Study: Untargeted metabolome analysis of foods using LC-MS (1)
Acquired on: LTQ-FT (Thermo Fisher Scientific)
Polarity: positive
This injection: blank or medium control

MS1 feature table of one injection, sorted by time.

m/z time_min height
789.141 37.59 4.1e3
436.341 37.59 2.9e3
613.788 37.63 5.3e3
249.206 37.63 3.6e3
424.935 37.63 3.4e3
552.410 37.63 3.3e3
394.588 37.63 2.6e3
460.348 37.63 2.5e3
1380.942 37.66 2.5e3
690.491 37.73 4.1e3
613.805 37.87 4.4e3
690.510 37.90 4.9e3
690.520 37.93 4.8e3
789.153 37.93 3.9e3
424.940 37.93 2.5e3
613.794 37.97 4.4e3
552.416 37.97 3.5e3
789.167 38.10 3.7e3
613.817 38.14 4.2e3
789.187 38.14 3.2e3
690.529 38.17 4.9e3
613.806 38.17 4.7e3
424.952 38.20 2.6e3
613.828 38.27 2.7e3
1380.976 38.31 2.8e3
613.793 38.34 5.0e3
789.153 38.34 3.4e3
394.582 38.37 2.9e3
424.936 38.37 2.7e3
424.929 38.41 2.5e3
690.498 38.45 4.4e3
613.778 38.45 4.4e3
789.138 38.45 3.6e3
394.576 38.45 2.5e3
325.210 38.55 2.7e3
394.586 38.58 2.7e3
424.939 38.58 2.5e3
690.557 38.68 3.9e3
613.831 38.68 3.6e3
789.204 38.68 3.1e3
690.543 38.75 4.6e3
613.820 38.79 4.6e3
424.956 38.85 2.6e3
436.341 38.89 3.3e3
1381.034 38.93 2.9e3
552.424 38.96 3.0e3
690.512 38.99 4.6e3
613.792 38.99 4.5e3
789.153 38.99 3.5e3
552.415 38.99 3.0e3
436.341 39.03 2.8e3
690.537 39.06 4.9e3
613.813 39.06 4.8e3
789.186 39.06 3.7e3
552.434 39.06 3.0e3
424.952 39.06 2.7e3
394.599 39.06 2.6e3
789.195 39.09 3.7e3
394.603 39.09 2.5e3
613.788 39.20 4.3e3
789.158 39.20 3.7e3
424.934 39.20 2.6e3
394.590 39.23 2.5e3
690.512 39.26 5.2e3
424.942 39.26 2.8e3
613.812 39.37 3.5e3
690.502 39.44 4.1e3
613.786 39.44 3.7e3
249.206 39.47 2.5e3
690.513 39.54 4.1e3
613.778 39.54 2.5e3
394.594 39.58 3.2e3
789.187 39.64 3.4e3
552.447 39.64 2.6e3
690.540 39.68 4.8e3
325.210 39.75 2.5e3
552.439 39.78 3.0e3
613.830 39.82 4.0e3
789.201 39.82 3.7e3
476.306 39.95 3.5e3
249.206 39.95 2.6e3
789.175 39.98 3.5e3
1381.013 39.98 2.7e3
436.341 39.98 2.7e3
394.595 39.98 2.5e3
613.809 40.01 3.9e3
552.430 40.01 2.7e3
613.824 40.07 4.8e3
552.443 40.07 3.3e3
552.423 40.10 2.8e3
690.522 40.17 4.8e3
613.794 40.21 4.6e3
552.416 40.21 3.3e3
690.495 40.27 4.1e3
690.508 40.30 5.1e3
789.145 40.30 3.6e3
920.669 40.33 2.4e3
249.206 40.36 3.0e3
1380.948 40.36 2.7e3
690.497 40.39 5.0e3
436.342 40.39 3.3e3
552.401 40.42 2.6e3
690.475 40.52 4.8e3
613.758 40.52 4.6e3
552.384 40.52 3.0e3
613.786 40.56 5.1e3
552.407 40.56 3.4e3
690.487 40.59 5.8e3
613.770 40.59 5.5e3
552.394 40.59 4.2e3
424.922 40.59 3.5e3
394.571 40.59 3.3e3
460.332 40.59 2.6e3
789.131 40.62 4.0e3
394.576 40.66 2.5e3
789.116 40.82 4.0e3
198.185 40.82 2.5e3
613.794 40.85 4.0e3
392.287 40.89 4.3e3
613.807 40.89 3.4e3
424.928 40.95 2.9e3
520.333 40.99 6.0e3
613.769 41.02 4.9e3
690.516 41.05 5.4e3
552.413 41.05 3.9e3
1380.962 41.05 2.9e3
394.576 41.09 2.8e3
552.401 41.12 3.7e3
613.776 41.18 5.1e3
690.504 41.26 4.7e3
613.794 41.29 4.9e3
690.521 41.33 5.7e3
552.419 41.33 3.6e3
394.593 41.33 3.1e3
249.206 41.33 3.0e3
690.489 41.43 4.9e3
613.761 41.47 2.7e3
613.782 41.57 4.5e3
789.140 41.57 3.1e3
1380.962 41.60 2.8e3
394.578 41.60 2.5e3
690.521 41.74 6.2e3
613.794 41.74 5.0e3
789.154 41.74 4.0e3
552.425 41.81 3.6e3
613.817 41.87 4.8e3
690.509 41.91 3.9e3
552.443 41.94 2.6e3
436.341 42.05 2.5e3
789.186 42.11 3.7e3
424.953 42.11 2.9e3
394.600 42.11 2.6e3
613.805 42.24 5.7e3
552.424 42.28 3.6e3
1380.988 42.34 2.9e3
198.185 42.34 2.6e3
690.504 42.51 5.4e3
613.784 42.51 5.3e3
789.143 42.51 3.9e3
552.405 42.51 3.9e3
424.931 42.51 3.0e3
1380.958 42.55 3.1e3
266.232 42.69 2.7e3
591.357 42.79 2.5e3
690.539 42.82 5.1e3
552.434 42.82 3.1e3
424.952 42.82 2.6e3
613.812 42.89 3.6e3
424.940 42.99 2.7e3
613.794 43.18 6.0e3
690.515 43.18 5.8e3
552.408 43.18 4.3e3
789.158 43.18 4.3e3
394.583 43.18 3.3e3
424.934 43.18 3.2e3
249.206 43.18 3.1e3
424.914 43.21 2.5e3
613.782 43.30 4.2e3
789.135 43.30 3.5e3
690.487 43.33 5.9e3
613.770 43.33 5.4e3
789.118 43.33 4.0e3
552.396 43.33 3.3e3
424.922 43.33 2.6e3
690.502 43.36 4.9e3
613.796 43.42 5.6e3
1380.982 43.45 2.8e3
613.807 43.48 3.1e3
690.531 43.48 3.0e3
325.210 43.61 2.8e3
690.500 43.70 5.2e3
552.404 43.70 2.9e3
394.578 43.70 2.6e3
424.929 43.70 2.5e3
789.149 43.85 4.1e3
424.936 43.85 2.8e3
1380.971 43.85 2.5e3
249.206 43.91 3.2e3
552.419 43.94 3.7e3
690.519 43.97 6.0e3
